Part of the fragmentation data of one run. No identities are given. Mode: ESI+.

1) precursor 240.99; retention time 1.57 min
ProductMz	int
162.97	1000
180.98	543
163.98	128
198.99	120
72.66	101
165.00	89
125.66	79
182.98	73
200.06	73
167.77	72
198.49	72
203.54	72
56.89	70
199.12	70

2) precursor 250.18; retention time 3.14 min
ProductMz	int
250.18	1000
162.97	94
224.57	83
207.12	78
95.02	76
140.15	76
209.44	74
209.19	71
181.58	70
234.19	64
195.68	63
203.03	63
121.03	62
207.96	62

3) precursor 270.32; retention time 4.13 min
ProductMz	int
270.31	1000
270.28	191
158.19	178
206.52	145
200.06	130
173.42	124
109.11	111
225.52	111
206.42	109
234.09	109
136.98	103
177.13	94
244.94	92
135.46	88

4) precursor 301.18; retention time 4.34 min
ProductMz	int
301.18	1000
260.57	134
297.10	86
279.09	81
64.59	72
162.97	72
279.94	68
103.75	65
288.56	65
219.66	64
273.08	63
90.23	62
140.96	60
164.92	59

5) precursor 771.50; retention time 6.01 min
ProductMz	int
771.49	1000
562.74	83
530.80	66
158.97	65
714.76	65
571.11	64
645.25	61
689.73	60
680.08	58
435.22	54
596.69	54
657.21	54
765.84	54
633.84	53

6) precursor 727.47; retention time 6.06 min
ProductMz	int
727.46	1000
725.10	35
302.18	32
566.73	30
640.10	30
510.79	29
702.67	29
428.24	29
172.92	27
604.64	27
573.78	25
723.61	25
642.36	25
655.25	25

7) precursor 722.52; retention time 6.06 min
ProductMz	int
722.51	1000
199.10	578
351.91	474
199.07	448
261.29	431
527.17	422
624.73	388
396.81	379
581.23	379
720.51	354
608.76	345
253.13	336
719.50	336
301.15	319

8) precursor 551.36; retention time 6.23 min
ProductMz	int
551.35	1000
425.22	56
199.10	52
465.24	40
142.06	38
184.14	35
460.33	33
135.05	32
331.17	31
367.15	31
419.10	31
80.70	30
426.23	30
141.01	29

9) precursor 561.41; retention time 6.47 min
ProductMz	int
293.17	1000
294.17	203
561.40	199
295.18	36
311.18	36
176.00	29
181.05	28
293.81	28
293.10	26
83.17	26
343.24	25
116.96	22
141.98	22
232.63	21

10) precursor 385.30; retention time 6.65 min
ProductMz	int
385.29	1000
206.94	62
231.93	59
174.72	54
322.97	54
324.33	52
383.78	50
162.98	47
366.93	47
271.32	46
274.87	44
278.43	44
280.52	44
337.49	44

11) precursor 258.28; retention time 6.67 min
ProductMz	int
258.28	1000
256.26	106
117.93	101
203.10	97
230.88	97
236.94	97
212.12	90
179.96	88
181.99	86
197.02	81
52.27	79
160.99	79
168.01	79
256.11	79

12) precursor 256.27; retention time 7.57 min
ProductMz	int
256.26	1000
195.92	86
110.77	65
130.12	63
221.99	61
185.92	60
80.68	56
127.67	56
158.93	56
254.11	55
221.77	53
158.15	52
177.16	52
201.95	52

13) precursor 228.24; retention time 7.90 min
ProductMz	int
228.23	1000
145.93	106
199.45	80
210.22	67
145.00	65
151.04	64
186.96	63
220.97	62
93.07	60
124.34	59
129.23	59
176.12	59
191.51	59
63.40	58

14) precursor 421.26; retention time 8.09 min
ProductMz	int
421.25	1000
267.75	78
271.95	72
288.93	72
293.18	72
417.17	71
356.91	68
135.05	64
361.23	64
213.32	56
232.93	56
148.00	55
310.08	51
343.23	51

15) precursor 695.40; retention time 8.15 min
ProductMz	int
695.39	1000
424.90	70
692.48	46
335.86	46
226.95	44
670.11	43
504.59	42
559.03	38
288.92	37
135.06	35
504.31	34
628.82	34
333.14	31
559.71	31

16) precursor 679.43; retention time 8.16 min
ProductMz	int
679.42	1000
288.94	61
620.77	52
329.10	51
551.93	46
226.95	43
677.48	43
220.17	41
677.42	41
547.35	40
391.22	38
333.21	36

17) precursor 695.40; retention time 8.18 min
ProductMz	int
695.39	1000
220.94	36
226.95	36
537.73	36
288.92	35
519.76	34
646.25	34
158.96	32
612.54	31
356.83	30
569.27	30
268.95	29
436.86	29
582.77	29

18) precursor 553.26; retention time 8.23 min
ProductMz	int
553.26	1000
440.27	122
545.51	112
352.90	110
488.33	100
549.25	100
226.95	98
204.89	90
235.13	88
492.83	88
553.36	88
277.17	86
288.93	86
509.98	86

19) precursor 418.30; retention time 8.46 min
ProductMz	int
418.29	1000
175.14	115
216.92	82
344.86	82
119.09	77
350.89	75
382.57	72
235.13	70
300.93	70
357.98	68
319.15	67
325.02	67
384.19	65
171.14	62

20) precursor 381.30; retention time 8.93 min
ProductMz	int
381.30	1000
313.20	108
285.28	77
372.43	65
232.40	63
298.91	59
243.94	58
109.10	57
236.09	55
341.49	55
127.11	53
305.13	53
83.97	49
338.34	49

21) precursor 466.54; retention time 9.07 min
ProductMz	int
466.53	1000
100.32	88
351.86	81
282.89	79
226.95	78
343.49	75
219.09	73
353.26	70
398.89	70
419.18	70
313.01	66
242.29	64
314.87	63
377.30	61

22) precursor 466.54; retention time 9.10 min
ProductMz	int
466.54	1000
466.31	104
352.72	88
130.64	78
271.26	74
466.62	74
355.21	72
466.81	67
235.84	64
332.82	61
257.31	54
270.31	54
226.95	53
329.03	53

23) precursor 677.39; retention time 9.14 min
ProductMz	int
677.38	1000
675.46	361
381.31	135
355.93	79
570.85	66
321.15	59
375.18	59
349.26	57
438.16	57
253.08	55
612.80	55
605.41	52
674.44	52
492.85	51

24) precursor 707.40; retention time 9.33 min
ProductMz	int
707.39	1000
705.49	31
375.34	29
139.13	29
641.87	29
159.97	28
424.89	26
641.15	26
256.09	26
318.18	26
454.89	25
262.20	25
338.17	24
664.93	24

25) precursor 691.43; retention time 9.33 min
ProductMz	int
691.42	1000
226.95	143
633.94	43
502.24	41
558.93	41
220.93	40
260.48	39
278.21	38
335.23	38
451.38	38
557.01	38
334.91	37
460.78	36
619.39	36

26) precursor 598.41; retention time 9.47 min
ProductMz	int
598.40	1000
288.92	82
587.90	67
596.41	64
213.01	59
598.78	59
226.96	58
391.00	58
145.56	56
598.53	56
133.09	55
293.19	55
284.25	51
596.59	51

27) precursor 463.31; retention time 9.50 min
ProductMz	int
463.30	1000
351.18	76
461.29	66
226.95	59
461.33	55
235.14	54
130.06	51
158.98	51
219.09	46
262.92	46
156.98	44
463.63	44
270.13	42
135.05	40

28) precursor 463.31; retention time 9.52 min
ProductMz	int
463.30	1000
460.28	84
461.29	84
349.30	81
309.90	74
79.01	73
224.92	62
158.96	61
189.06	61
425.00	57
101.02	55
463.41	54
157.05	53
205.70	53

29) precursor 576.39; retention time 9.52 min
ProductMz	int
576.38	1000
574.40	173
573.44	83
220.93	69
572.93	68
336.25	67
576.44	66
446.83	62
249.14	58
308.90	55
519.36	55
546.88	55
573.89	55
573.63	54

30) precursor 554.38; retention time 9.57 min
ProductMz	int
554.37	1000
551.35	140
551.90	85
425.28	76
313.13	70
188.10	59
552.38	58
415.96	57
342.87	54
550.64	53
241.07	52
554.30	52
210.11	51
225.10	50

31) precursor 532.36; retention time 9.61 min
ProductMz	int
532.36	1000
530.38	180
529.88	123
530.41	106
124.08	85
210.12	82
380.28	80
529.37	80
277.01	79
532.56	76
298.16	72
408.36	68
490.86	68
496.27	65

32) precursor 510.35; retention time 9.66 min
ProductMz	int
510.34	1000
508.54	238
226.95	188
471.81	171
510.57	168
499.86	149
455.32	119
306.90	116
440.97	114
170.97	111
374.88	111
329.25	109
252.88	104
463.83	104

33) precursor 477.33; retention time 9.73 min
ProductMz	int
477.32	1000
153.05	149
475.32	71
420.96	38
445.29	38
466.16	38
272.94	37
421.66	33
158.96	32
477.24	32
248.51	32
243.79	31
109.37	30
417.32	30

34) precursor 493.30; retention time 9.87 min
ProductMz	int
493.29	1000
493.55	92
226.96	58
491.28	51
230.14	50
367.22	48
477.74	45
288.92	43
489.79	43
242.81	42
292.97	42
431.40	42
491.39	42
184.89	41

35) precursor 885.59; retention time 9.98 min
ProductMz	int
495.30	1000
496.30	571
413.26	540
414.27	222
885.57	186
497.31	109
158.96	62
415.26	56
301.14	50
306.89	50
157.00	49
226.95	45
340.13	45
263.71	41

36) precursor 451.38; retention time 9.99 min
ProductMz	int
451.38	1000
413.27	493
210.11	218
414.26	117
211.12	99
123.12	86
164.11	86
449.24	86
136.11	83
221.92	83
136.14	79
190.09	78
301.14	78
274.54	76

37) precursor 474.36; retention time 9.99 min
ProductMz	int
474.35	1000
200.96	277
472.34	255
361.20	161
417.26	161
125.06	151
472.48	110
471.33	99
360.35	95
362.20	92
273.10	84
474.59	84
48.61	83
238.92	83

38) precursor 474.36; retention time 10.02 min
ProductMz	int
474.35	1000
361.20	792
472.34	688
472.49	364
55.91	344
305.13	344
474.48	318
153.05	299
252.88	299
368.71	292
419.27	292
472.06	292
392.29	286
200.95	279

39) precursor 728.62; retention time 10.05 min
ProductMz	int
391.28	1000
392.29	357
226.95	133
728.49	109
361.32	107
320.87	100
393.30	94
391.13	80
279.16	65
592.80	59
709.55	59
477.30	56
366.18	55
141.04	54

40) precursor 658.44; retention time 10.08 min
ProductMz	int
658.43	1000
598.40	138
486.29	102
292.15	96
426.27	92
524.83	86
320.86	82
487.29	78
201.12	69
246.15	66
374.15	66
310.16	59
226.95	58
228.14	58

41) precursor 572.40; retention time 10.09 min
ProductMz	int
572.39	1000
226.95	144
400.24	118
235.12	113
248.13	111
202.13	110
213.00	79
570.44	70
445.85	67
133.11	66
186.10	64
482.75	64
333.77	63
97.03	62

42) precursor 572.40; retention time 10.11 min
ProductMz	int
572.39	1000
248.13	124
288.12	69
202.12	63
512.37	59
400.25	58
460.26	53
461.27	51
570.34	42
220.13	41
348.13	34
203.13	34
412.78	28
569.57	27

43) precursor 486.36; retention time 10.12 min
ProductMz	int
486.36	1000
248.13	89
320.00	67
486.00	61
261.97	56
486.51	56
242.28	54
262.11	54
226.95	51
172.12	49
352.80	48
352.89	48
313.19	47
331.88	47

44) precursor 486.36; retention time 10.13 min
ProductMz	int
486.36	1000
374.23	55
486.50	36
116.06	31
391.28	30
226.95	30
486.28	27
172.11	24
262.83	19
149.07	18
293.12	17
396.62	17
303.31	16
451.07	16

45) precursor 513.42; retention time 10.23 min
ProductMz	int
513.42	1000
226.95	214
306.89	161
158.96	104
493.54	104
159.77	102
510.55	100
510.32	89
184.89	84
402.79	80
277.14	79
511.26	77
261.15	75
456.42	73

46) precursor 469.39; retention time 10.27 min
ProductMz	int
469.39	1000
466.54	436
467.54	223
469.47	33
391.28	31
466.83	31
467.70	31
220.84	30
331.14	30
251.66	28
265.97	28
332.89	28
469.54	28
181.05	27

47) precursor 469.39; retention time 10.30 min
ProductMz	int
469.39	1000
466.53	398
467.53	313
467.21	82
469.26	79
421.52	69
237.36	65
466.85	65
352.84	64
467.28	62
254.14	54
402.94	51
352.80	49
400.67	48

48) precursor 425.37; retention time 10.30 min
ProductMz	int
425.36	1000
285.85	62
422.22	51
425.29	51
382.32	46
149.07	43
312.14	43
173.15	40
425.43	40
377.21	37
425.51	32

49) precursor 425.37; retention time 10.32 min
ProductMz	int
425.36	1000
425.48	73
308.91	37
312.44	34
403.34	34
311.84	32
290.76	31
205.04	30
156.96	30
220.95	30
288.93	30
206.27	28
69.34	26
345.21	26

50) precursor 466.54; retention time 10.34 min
ProductMz	int
466.53	1000
464.24	81
466.82	81
466.37	73
242.30	52
466.21	51
163.84	45
188.81	45
222.12	43
390.08	43
397.24	43
466.66	43
176.12	42
254.33	42

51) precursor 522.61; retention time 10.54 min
ProductMz	int
522.60	1000
520.40	224
191.11	213
388.85	195
184.89	154
163.11	131
191.13	120
188.10	114
519.33	101
280.97	99
209.11	95
320.86	95
422.46	95
149.10	91

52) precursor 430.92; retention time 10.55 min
ProductMz	int
226.95	1000
362.92	163
158.96	132
184.89	66
280.12	64
227.96	63
431.05	63
395.07	59
219.12	58
428.31	58
371.16	54
154.01	52
186.68	51
318.86	51

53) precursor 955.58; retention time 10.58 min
ProductMz	int
955.57	1000
955.41	25
438.50	24
378.91	23
297.03	23
772.77	23
838.36	23
477.24	22
840.23	22
447.91	21
953.70	21
844.77	21
955.72	21
398.12	20

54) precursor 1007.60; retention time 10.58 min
ProductMz	int
939.59	1000
940.60	663
941.61	406
1007.59	330
226.95	193
158.97	85
702.87	57
344.57	56
942.61	53
941.81	45
430.92	44
474.93	44
347.70	42
662.41	42

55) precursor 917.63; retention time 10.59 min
ProductMz	int
415.18	1000
527.30	720
749.43	698
471.24	656
750.44	504
472.24	367
693.36	362
583.37	299
416.18	248
564.23	232
528.30	212
731.42	203
751.42	196
675.36	179

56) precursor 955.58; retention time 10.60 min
ProductMz	int
955.57	1000
226.95	54
589.03	41
609.89	40
473.58	40
821.84	40
789.53	38
617.07	37
905.18	37
950.89	37
953.75	36
953.69	35
424.27	33
756.72	33

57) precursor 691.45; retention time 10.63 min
ProductMz	int
691.44	1000
251.09	365
689.49	338
187.08	271
691.50	251
205.09	197
688.49	151
631.42	139
223.10	138
269.10	114
252.09	108
226.95	106
519.29	103
578.37	100

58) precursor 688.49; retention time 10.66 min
ProductMz	int
251.09	1000
269.10	846
631.41	810
688.47	693
205.09	582
686.46	533
577.36	422
233.08	401
632.43	395
347.14	380
459.28	352
252.10	343
519.29	328
571.40	322

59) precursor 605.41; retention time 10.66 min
ProductMz	int
605.40	1000
179.07	128
225.07	112
321.14	97
381.15	86
200.95	84
603.41	83
494.28	73
493.28	69
603.46	68
226.27	65
602.51	64
605.34	61
121.07	57

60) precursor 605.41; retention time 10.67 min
ProductMz	int
605.40	1000
225.08	158
493.28	82
494.28	44
603.41	44
603.33	43
605.57	34
226.95	33
282.32	31
282.15	30
605.64	30
493.34	28
223.08	28
197.08	26

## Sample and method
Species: Cyanobacteria
Mass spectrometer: maXis
Preparation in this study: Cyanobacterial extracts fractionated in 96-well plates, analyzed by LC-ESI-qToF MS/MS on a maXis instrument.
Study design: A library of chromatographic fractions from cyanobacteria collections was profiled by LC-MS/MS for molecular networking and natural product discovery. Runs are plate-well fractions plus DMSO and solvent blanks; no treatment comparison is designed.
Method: LC-ESI-qToF MS/MS, maXis
Study: Cyanobacteria
Repository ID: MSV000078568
